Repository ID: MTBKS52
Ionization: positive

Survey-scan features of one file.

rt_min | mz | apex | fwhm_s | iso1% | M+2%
15.18 | 113.061 | 6.8e0 | 3 | - | -
15.19 | 113.966 | 2.5e1 | 6 | - | -
15.19 | 117.961 | 2.4e1 | 15 | - | -
15.19 | 156.994 | 1.9e1 | 4 | - | -
15.19 | 136.025 | 1.0e1 | 6 | - | -
15.19 | 112.412 | 6.5e0 | 4 | - | -
15.20 | 494.475 | 1.9e1 | 4 | - | -
15.20 | 158.973 | 2.5e1 | 5 | - | -
15.20 | 182.195 | 1.6e1 | 8 | - | -
15.20 | 102.507 | 1.4e1 | 7 | - | -
15.20 | 111.279 | 1.3e1 | 5 | - | -
15.20 | 295.895 | 1.1e1 | 8 | - | -
15.20 | 354.929 | 9.1e0 | 3 | - | -
15.20 | 612.550 | 6.1e0 | 5 | - | -
15.20 | 174.977 | 5.1e0 | 4 | - | -
15.21 | 574.532 | 1.6e1 | 4 | - | -
15.21 | 504.453 | 1.1e1 | 5 | - | -
15.21 | 413.296 | 9.4e0 | 6 | - | -
15.22 | 634.632 | 2.2e1 | 3 | - | -
15.22 | 103.958 | 1.9e1 | 13 | - | -
15.22 | 154.971 | 1.7e1 | 4 | - | -
15.22 | 498.510 | 1.5e1 | 6 | - | -
15.22 | 113.519 | 1.5e1 | 7 | - | -
15.23 | 592.582 | 2.8e1 | 5 | - | -
15.23 | 580.591 | 2.6e1 | 5 | - | -
15.23 | 102.131 | 1.6e1 | 10 | - | -
15.23 | 452.412 | 1.0e1 | 4 | - | -
15.23 | 665.574 | 4.1e0 | 3 | - | -
15.24 | 606.597 | 2.5e1 | 4 | - | -
15.24 | 562.536 | 2.2e1 | 3 | - | -
15.24 | 244.892 | 1.9e1 | 2 | - | -
15.24 | 101.967 | 1.1e1 | 3 | - | -
15.24 | 124.088 | 4.1e0 | 5 | - | -
15.25 | 156.989 | 1.6e1 | 4 | - | -
15.26 | 538.535 | 2.5e1 | 3 | - | -
15.26 | 246.889 | 1.7e1 | 3 | - | -
15.26 | 672.637 | 1.2e1 | 4 | - | -
15.26 | 207.020 | 1.1e1 | 5 | - | -
15.26 | 610.628 | 2.3e1 | 9 | - | -
15.26 | 624.650 | 1.1e1 | 4 | - | -
